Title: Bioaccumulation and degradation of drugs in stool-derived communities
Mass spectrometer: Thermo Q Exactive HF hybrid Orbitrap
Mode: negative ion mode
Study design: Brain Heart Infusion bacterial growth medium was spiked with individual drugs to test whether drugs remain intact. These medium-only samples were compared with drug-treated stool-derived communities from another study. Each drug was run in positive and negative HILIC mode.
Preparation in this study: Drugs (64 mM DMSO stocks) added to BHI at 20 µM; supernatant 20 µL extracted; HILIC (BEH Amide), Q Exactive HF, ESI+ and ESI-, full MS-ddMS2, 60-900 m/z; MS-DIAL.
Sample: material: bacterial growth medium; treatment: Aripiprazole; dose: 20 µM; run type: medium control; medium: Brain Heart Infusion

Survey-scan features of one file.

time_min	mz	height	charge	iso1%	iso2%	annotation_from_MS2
0.34	231.932	5.5e6	-	-	-
0.34	190.928	4.4e6	1	3	5
0.34	257.035	2.2e6	1	9	13
0.35	217.017	1.9e6	-	-	-	C8H9O5S-
0.38	128.035	2.5e6	-	-	-
0.39	393.278	1.9e6	1	22	31
0.40	403.307	1.7e6	1	26	-
0.40	375.276	1.6e6	1	22	-
0.41	256.135	3.1e6	-	-	-
0.41	128.035	2.9e6	-	-	-
0.41	242.140	4.5e6	1	13	-
0.41	166.050	2.8e6	-	-	-
0.41	180.103	2.5e6	-	-	-
0.41	145.048	1.9e6	-	-	-
0.42	112.985	3.0e7	1	2	-
0.42	150.019	1.1e7	1	7	-
0.42	228.124	4.0e6	1	13	-	C11H18NO4-
0.42	136.040	3.2e6	1	9	-
0.42	122.032	2.2e6	-	-	-
0.42	150.055	1.7e6	1	6	-
0.42	459.281	1.6e6	1	21	-
0.43	189.076	2.0e7	1	8	-	C8H13O5-
0.43	158.924	1.6e7	-	-	-
0.43	187.007	1.5e7	1	7	4
0.43	195.114	7.4e6	1	11	-	C10H15N2O2-
0.43	188.986	3.5e6	-	-	-
0.43	68.995	3.0e6	-	-	-
0.43	126.904	2.9e6	-	-	-
0.43	154.980	2.8e6	1	7	-
0.43	122.024	2.4e6	-	-	-
0.43	203.002	2.4e6	-	-	-
0.43	160.920	1.9e6	-	-	-
0.43	229.098	1.7e6	1	16	-
0.44	126.952	1.0e7	-	-	-	CH3O3S2-
0.44	91.003	3.6e6	-	-	-
0.44	181.098	1.7e6	1	10	-
0.45	126.952	7.9e6	-	-	-	CH3O3S2-
0.46	61.987	2.8e6	-	-	-
0.46	160.841	1.6e6	-	-	-
0.46	162.839	1.6e6	-	-	-
0.46	193.090	5.0e6	1	8	5
0.46	242.140	2.4e6	1	14	-
0.46	84.950	2.2e6	-	-	-
0.47	228.124	5.5e6	1	11	-	C11H18NO4-
0.47	253.062	1.8e6	1	16	-
0.47	255.129	1.8e6	1	17	6	C11H19N4OS-
0.49	101.024	2.1e6	-	-	-
0.49	214.108	1.8e6	1	9	-	C10H16NO4-
0.50	200.093	4.0e7	1	10	1	C9H14NO4-
0.50	156.102	1.1e7	1	8	-	C8H14NO2-
0.50	234.077	3.8e6	1	14	-	C12H12NO4-
0.50	299.161	1.8e6	1	15	-	C14H23N2O5-
0.51	140.035	4.0e6	1	16	-	C6H6NO3-
0.51	112.985	1.4e7	-	-	-
0.51	200.129	1.2e7	1	11	-
0.51	98.024	1.7e6	-	-	-
0.52	140.035	9.1e6	1	7	-	C6H6NO3-
0.52	126.952	7.9e6	-	-	-	CH3O3S2-
0.53	131.071	3.1e7	1	7	1	C6H11O3-
0.53	186.077	1.1e7	1	8	1	C8H12NO4-
0.53	307.073	4.1e6	1	18	-
0.53	142.087	3.5e6	1	8	-
0.53	153.066	1.7e6	1	8	-
0.53	151.039	6.1e6	1	9	-
0.53	175.061	6.1e6	1	8	-	C7H11O5-
0.53	137.024	4.7e6	-	-	-
0.53	107.049	3.4e6	1	9	-
0.53	234.114	2.9e6	1	13	-
0.54	186.113	4.6e6	1	9	-	C9H16NO3-
0.54	428.186	3.1e6	1	19	-
0.55	82.953	9.2e6	-	-	-
0.55	84.950	3.5e6	-	-	-
0.55	167.046	2.3e6	-	-	-
0.56	129.019	2.9e6	1	5	-
0.56	210.077	2.3e6	1	9	-	C10H12NO4-
0.56	145.050	6.5e6	1	6	-	C6H9O4-
0.56	115.003	2.7e6	1	5	-
0.59	117.055	3.6e7	1	6	1
0.59	89.024	2.0e7	1	4	1
0.59	165.055	5.4e6	1	8	-	3-phenyllactic acid, C9H10O3 [M-H]-
0.59	218.049	1.9e6	1	10	5	C8H12NO4S-
0.60	129.055	3.5e6	-	-	-
0.60	218.086	1.6e6	-	-	-	C9H16NO3S-
0.61	259.109	2.9e6	1	15	-
0.61	161.045	2.9e6	1	8	-
0.62	172.097	1.5e7	1	9	1	C8H14NO3-
0.62	103.039	1.2e7	1	5	-	C4H7O3-
0.62	129.055	6.3e6	-	-	-
0.63	110.957	7.4e6	1	1	-
0.64	61.987	8.9e6	-	-	-
0.65	158.082	5.0e6	-	-	-
0.65	110.957	7.0e6	-	-	-
0.65	110.975	2.8e6	-	-	-
0.66	187.861	1.9e6	-	-	-
0.67	61.987	1.7e7	-	-	-
0.67	214.880	7.8e6	-	-	-
0.67	146.965	3.4e6	-	-	-
0.69	61.987	1.5e7	-	-	-
0.70	241.899	1.4e7	1	2	-
0.70	216.877	2.4e6	-	-	-
0.70	158.045	2.1e6	-	-	-	C6H8NO4-
0.70	230.103	1.6e6	1	13	-	C10H16NO5-
0.71	89.024	7.1e6	-	-	-
0.72	61.987	2.0e7	-	-	-
0.72	112.985	1.3e7	-	-	-
0.72	158.082	1.6e7	1	8	1
0.72	144.066	8.1e6	1	7	-	C6H10NO3-
0.72	193.090	3.4e6	-	-	-
0.72	101.024	1.8e6	-	-	-
0.73	103.039	6.9e6	1	6	-	C4H7O3-
0.73	130.050	5.2e6	1	5	-
0.73	206.082	4.6e6	1	11	-	N-acetylphenylalanine, C11H13NO3 [M-H]-
0.74	217.052	2.1e6	1	9	-
0.75	61.987	1.5e7	-	-	-
0.75	129.055	1.2e7	1	7	2
0.75	101.024	2.8e6	1	5	-
0.75	184.061	1.9e6	1	10	-	C8H10NO4-
0.75	172.061	1.8e6	1	6	-
0.76	165.040	5.8e6	1	6	-
0.76	161.081	3.3e6	1	8	-	C7H13O4-
0.76	202.108	3.0e6	-	-	-	C9H16NO4-
0.76	247.063	2.5e6	1	10	-
0.77	163.040	1.6e6	1	11	-
0.77	227.013	3.4e6	1	9	5	C8H7N2O4S-
0.77	103.039	3.2e6	-	-	-	C4H7O3-
0.77	111.019	2.4e6	-	-	-
0.78	131.034	1.9e7	1	5	-	C5H7O4-
0.78	112.985	1.3e7	-	-	-
0.79	267.099	1.8e6	1	14	-	C12H15N2O5-
0.79	174.077	1.7e6	1	12	-	C7H12NO4-
0.79	253.002	1.6e6	-	-	-
0.80	230.013	6.5e6	1	9	5
0.80	91.003	3.5e6	-	-	-
0.80	312.193	2.8e6	1	20	-
0.80	192.066	1.1e7	1	11	-
0.81	183.082	1.3e8	1	10	-
0.81	367.172	8.0e6	1	20	2
0.81	178.050	4.1e6	-	-	-
0.81	182.076	2.8e6	-	-	-
0.81	82.953	2.8e6	-	-	-
0.81	236.093	2.4e6	1	14	-	C12H14NO4-
0.82	139.092	2.9e6	1	11	-
0.82	196.061	1.6e6	1	14	-	C9H10NO4-
0.82	111.019	7.5e7	1	5	1
0.82	126.001	4.0e6	1	6	4	C5H4NOS-
0.83	147.066	2.4e7	1	6	-	C6H11O4-
0.83	291.099	1.9e7	1	15	2
0.83	144.066	9.2e6	1	7	-	C6H10NO3-
0.83	169.991	5.3e6	1	8	6	C6H4NO3S-
0.83	82.953	2.5e6	-	-	-
0.83	188.092	1.9e6	-	-	-
0.84	164.986	2.3e6	-	-	-	C4H5O5S-
0.84	190.054	1.0e7	1	9	5	N-acetyl-dl-methionine, C7H13NO3S [M-H]-
0.86	342.088	7.4e6	1	13	5
0.87	226.120	8.9e6	1	11	-	C10H16N3O3-
0.89	287.089	3.1e6	1	12	-
0.89	115.039	1.8e6	-	-	-
0.91	91.003	3.5e6	-	-	-
0.91	144.030	3.1e6	1	3	-
0.91	241.119	6.7e7	1	12	1	C11H17N2O4-
0.91	89.024	2.8e7	-	-	-
0.91	483.246	5.1e6	1	25	4
0.91	115.039	2.8e6	1	5	-
0.92	147.066	2.6e7	-	-	-	C6H11O4-
0.92	240.135	3.8e6	1	16	-
0.93	206.997	3.3e7	1	6	4	C6H7O6S-
0.93	209.012	8.0e6	1	7	-	C6H9O6S-
0.93	191.073	4.0e6	1	6	-
0.93	281.124	4.0e6	1	15	-
0.93	244.083	3.5e6	1	13	-
0.93	82.953	2.1e6	-	-	-
0.93	198.077	1.7e6	-	-	-
0.93	112.985	1.3e7	-	-	-
0.93	136.991	3.1e6	-	-	-	C3H5O4S-
0.94	117.018	2.1e7	-	-	-	C4H5O4-
0.94	325.151	1.9e6	-	-	-
0.95	89.024	3.0e8	1	5	1
0.95	144.030	5.7e6	1	6	-
0.95	218.103	3.5e7	1	10	1
0.95	189.057	3.1e7	1	7	-
0.95	112.985	1.6e7	-	-	-
0.95	188.061	8.2e6	1	5	25
0.95	243.968	4.8e6	-	-	-
0.95	187.041	4.5e6	1	9	-
0.95	100.040	2.6e6	-	-	-
0.96	89.024	4.0e8	1	4	1
0.96	147.066	3.2e7	1	7	-	C6H11O4-
0.96	437.215	2.2e6	1	26	-	C18H33N2O10-
0.97	117.018	3.1e8	-	-	-	C4H5O4-
0.97	336.130	3.3e6	1	15	-
0.98	112.985	1.1e7	-	-	-
0.98	99.008	1.0e7	-	-	-
0.99	116.035	3.7e6	-	-	-
0.99	89.027	1.7e6	-	-	-
1.00	118.022	2.3e7	-	-	-
1.01	112.985	1.1e7	-	-	-
1.01	99.008	1.1e7	-	-	-
1.02	117.018	6.6e8	1	5	1	C4H5O4-
1.02	73.029	1.8e7	1	4	-
1.02	130.087	8.8e6	1	6	-
1.02	291.120	2.8e6	1	13	-
1.02	176.038	2.4e6	-	-	-
1.02	288.965	2.3e6	-	-	-
1.02	257.028	3.0e6	1	12	-
1.03	89.039	2.8e6	-	-	-
1.04	130.087	8.2e6	-	-	-
1.04	173.093	4.7e6	1	9	-	C7H13N2O3-
1.04	216.944	1.6e6	-	-	-
1.05	118.022	2.1e7	-	-	-
1.05	275.104	3.0e6	1	17	-	C14H15N2O4-
1.07	89.024	6.8e7	-	-	-
1.07	73.029	6.9e6	-	-	-
1.07	122.024	6.5e6	-	-	-
1.07	117.042	4.5e6	-	-	-
1.08	133.050	2.3e6	-	-	-	C5H9O4-
1.08	451.184	4.1e6	1	24	-
1.09	225.088	7.1e7	1	11	1	C10H13N2O4-
1.09	328.188	3.0e6	-	-	-	C15H26N3O5-
1.09	485.172	2.2e6	1	22	-
1.09	238.021	1.8e6	-	-	-	C7H12NO4S2-
1.11	259.076	1.3e7	1	10	4	C10H15N2O4S-
1.12	91.003	3.7e6	-	-	-
1.12	453.200	2.6e6	1	23	-
1.13	89.024	4.0e7	-	-	-
1.13	227.104	3.2e7	1	11	1	C10H15N2O4-
1.14	147.066	4.8e6	-	-	-	C6H11O4-
1.15	212.056	2.3e6	1	12	-	C9H10NO5-
1.17	188.056	2.0e6	-	-	-	C7H10NO5-
1.17	103.003	1.8e6	1	4	-
1.22	291.099	2.7e6	1	18	-
1.23	274.120	3.6e6	1	15	-	C14H16N3O3-
1.24	89.024	1.7e7	-	-	-
1.27	112.985	8.8e6	-	-	-
1.27	164.071	3.0e6	1	10	-	C9H10NO2-
1.28	133.050	3.9e6	-	-	-
1.28	204.087	2.3e6	1	9	-	C8H14NO5-
1.28	145.061	2.2e6	1	7	-
1.28	102.055	1.9e6	1	5	-
1.29	207.077	2.4e6	1	13	-
1.31	133.050	1.1e7	-	-	-
1.32	130.050	2.8e7	1	5	1
1.32	88.040	3.8e6	1	3	-
1.32	340.188	2.2e6	1	18	-	C16H26N3O5-
1.32	222.077	1.9e6	1	11	-
1.32	420.114	1.6e6	1	17	105
1.34	78.918	3.0e6	-	-	-
1.34	112.985	9.0e6	-	-	-
1.34	80.916	4.1e6	-	-	-
1.34	295.094	2.9e6	1	16	-
1.34	249.088	2.7e6	1	14	-
1.35	253.093	1.8e6	1	10	-
1.36	133.050	3.3e7	-	-	-
1.39	112.985	9.4e6	-	-	-
1.39	258.098	2.6e6	-	-	-	C11H16NO6-
1.39	116.071	4.7e6	1	6	-
1.39	159.077	2.2e6	1	7	-
1.40	133.050	5.2e7	-	-	-
1.40	225.088	2.9e7	1	11	-	C10H13N2O4-
1.40	261.088	6.0e6	1	14	2
1.42	188.092	2.2e6	1	9	-	C8H14NO4-
1.43	133.050	5.7e7	1	6	1
1.43	156.066	2.6e7	-	-	-
1.43	112.985	9.7e6	-	-	-
1.43	91.003	3.9e6	-	-	-
1.43	161.045	2.2e6	-	-	-	C6H9O5-
1.44	210.088	6.5e6	1	11	-	C9H12N3O3-
1.45	157.069	2.2e6	1	9	-
1.45	256.094	2.1e6	1	12	-
1.48	184.061	1.9e6	1	10	-	C8H10NO4-
1.48	216.088	1.6e6	1	10	-
1.49	112.985	1.2e7	-	-	-
1.50	197.056	2.6e6	1	9	10	C8H9N2O4-
1.51	212.056	4.2e6	1	10	-	C9H10NO5-
1.52	112.985	1.3e7	-	-	-
1.52	168.033	2.2e6	1	5	5	C4H10NO4S-
1.53	228.055	3.2e6	1	6	5
1.56	89.024	3.6e6	-	-	-
1.57	134.046	1.5e7	-	-	-
1.58	228.034	1.7e6	1	9	-
1.59	87.008	6.6e6	1	4	-
1.60	194.997	6.6e6	1	6	5	C5H7O6S-
1.60	151.006	1.7e6	1	5	-
1.61	91.003	3.6e6	-	-	-
1.62	119.034	4.4e7	1	4	1	C4H7O4-
1.62	112.985	1.5e7	-	-	-
1.62	326.172	4.8e6	1	16	-	C15H24N3O5-
1.62	248.040	4.2e6	1	8	-
1.62	361.162	3.2e6	1	21	-
1.63	134.046	1.0e8	1	5	-
1.63	568.299	2.3e6	1	28	6
1.63	375.177	2.3e6	-	-	-
1.63	304.115	2.0e6	1	12	-
1.63	135.044	1.8e6	1	7	-
1.64	241.119	8.3e7	1	12	1	C11H17N2O4-
1.64	483.246	1.8e7	1	26	5	C22H35N4O8-
1.65	355.113	4.5e6	1	11	-	C13H18F3N2O6-
1.65	87.008	4.0e6	-	-	-
1.65	216.051	2.1e6	1	10	-	C8H10NO6-
1.65	184.072	1.8e6	1	8	-
1.67	363.105	5.3e6	1	16	-
1.67	245.060	3.1e6	1	9	-
1.67	116.034	2.0e6	-	-	-
1.68	485.189	1.8e7	1	22	4
1.68	331.079	2.8e6	1	16	-
1.69	243.062	7.5e7	1	10	1
1.69	289.068	5.3e7	1	11	2
1.69	489.130	2.0e6	1	24	6
1.69	111.019	1.8e6	1	9	-
1.70	357.055	1.2e7	1	13	2
1.70	279.039	7.6e6	1	11	32
1.70	377.120	6.8e6	1	17	2
1.70	306.058	5.2e6	1	9	-
1.70	360.105	1.8e6	1	17	-
1.71	135.030	3.3e7	1	6	-	C5H3N4O-
1.71	162.067	3.4e6	1	10	-	C8H8N3O-
1.72	457.158	5.9e6	1	20	-
1.72	276.099	2.9e6	1	15	-
1.72	116.034	2.1e6	1	8	19
1.72	204.087	1.7e6	-	-	-	C8H14NO5-
1.72	443.142	7.1e6	1	20	3
1.72	455.142	3.7e6	1	18	-
1.72	300.099	2.8e6	1	16	-
1.72	508.216	1.9e6	1	25	-
1.73	198.088	1.6e6	1	9	-
1.74	312.095	1.2e8	1	12	2
1.74	213.088	1.3e7	1	10	1	C9H13N2O4-
1.74	112.985	1.3e7	-	-	-
1.74	191.019	2.0e6	1	7	-
1.74	89.024	1.8e6	-	-	-
1.75	199.072	4.1e7	1	9	1
1.75	466.169	2.0e7	1	20	4
1.75	211.072	1.6e7	1	13	-	C9H11N2O4-
1.75	478.169	9.8e6	1	20	-
1.75	480.185	7.1e6	1	20	4
1.75	380.083	6.6e6	1	14	-
1.75	266.090	5.1e6	1	11	-
1.75	302.066	4.3e6	1	11	30
1.75	329.085	2.1e6	1	13	-
1.75	206.997	2.2e6	1	6	-	C6H7O6S-
1.76	112.051	2.8e6	1	5	-
1.77	259.130	1.9e6	1	17	-
1.78	128.035	2.2e6	-	-	-
1.79	400.147	2.8e6	-	-	-
1.79	89.024	1.6e6	-	-	-
1.79	133.050	1.2e7	-	-	-
1.82	194.103	1.2e7	1	8	1
1.82	190.928	1.9e6	-	-	-
1.84	187.072	2.3e6	1	8	-
1.84	113.035	2.2e6	1	5	-
1.86	161.045	1.4e7	1	7	1	C6H9O5-
1.86	112.985	9.6e6	-	-	-
1.89	291.099	3.3e6	1	17	-	C14H15N2O5-
1.89	75.008	2.4e6	-	-	-
1.89	152.057	1.7e6	-	-	-
1.90	275.104	1.4e7	1	15	1
1.90	312.157	4.4e6	1	15	2	C14H22N3O5-
1.90	290.115	3.1e6	1	13	-	C14H16N3O4-
1.90	338.172	1.8e6	1	16	-	C16H24N3O5-
1.91	503.215	3.4e6	1	26	6
1.92	151.025	5.2e7	1	5	-
1.92	277.156	2.4e6	1	18	-
1.92	130.087	2.4e6	-	-	-
1.93	455.215	2.7e7	1	23	3	C20H31N4O8-
1.93	379.137	9.6e6	1	17	2
1.93	183.113	1.9e6	1	13	-	C9H15N2O2-
1.94	227.104	9.0e7	1	11	1	C10H15N2O4-
1.94	341.097	7.9e6	1	13	2
1.94	91.003	4.1e6	-	-	-
1.94	290.100	1.7e6	-	-	-
1.94	112.985	1.1e7	-	-	-
1.95	314.115	1.0e7	-	-	-
1.95	542.226	2.8e6	1	32	6
1.96	244.083	1.7e6	1	11	-	C10H14NO6-
1.96	407.167	2.8e6	1	18	4
1.98	374.209	1.9e6	1	21	-
1.99	342.240	3.0e6	1	18	-
1.99	249.136	1.9e7	1	13	1	C12H17N4O2-
1.99	179.056	3.4e6	1	7	-
1.99	295.141	3.1e6	1	17	-
2.00	112.985	1.0e7	-	-	-
2.01	494.262	1.0e7	1	25	4
2.01	293.049	3.7e6	1	10	-
2.01	215.033	2.1e6	1	6	32
2.03	185.045	6.8e6	1	9	1
2.03	133.050	3.3e6	-	-	-
2.04	243.171	4.7e7	1	13	1
2.04	315.120	1.8e7	1	15	2
2.04	423.235	3.9e6	1	19	4
2.04	471.262	2.9e6	1	25	-
2.04	170.057	2.5e6	1	6	-	C6H8N3O3-
2.04	487.350	2.2e6	1	22	-	C24H47N4O6-
2.04	357.165	1.8e6	1	14	-
2.06	174.077	2.7e6	1	9	-	C7H12NO4-
2.06	130.087	2.0e6	-	-	-
2.06	263.140	1.8e6	1	13	-
2.06	230.103	1.7e6	1	9	-
2.07	224.866	6.8e6	-	-	-
2.09	206.997	4.2e6	1	7	4	C6H7O6S-
2.09	259.076	1.4e7	1	11	4
2.09	277.156	7.1e6	1	15	1	C15H21N2O3-
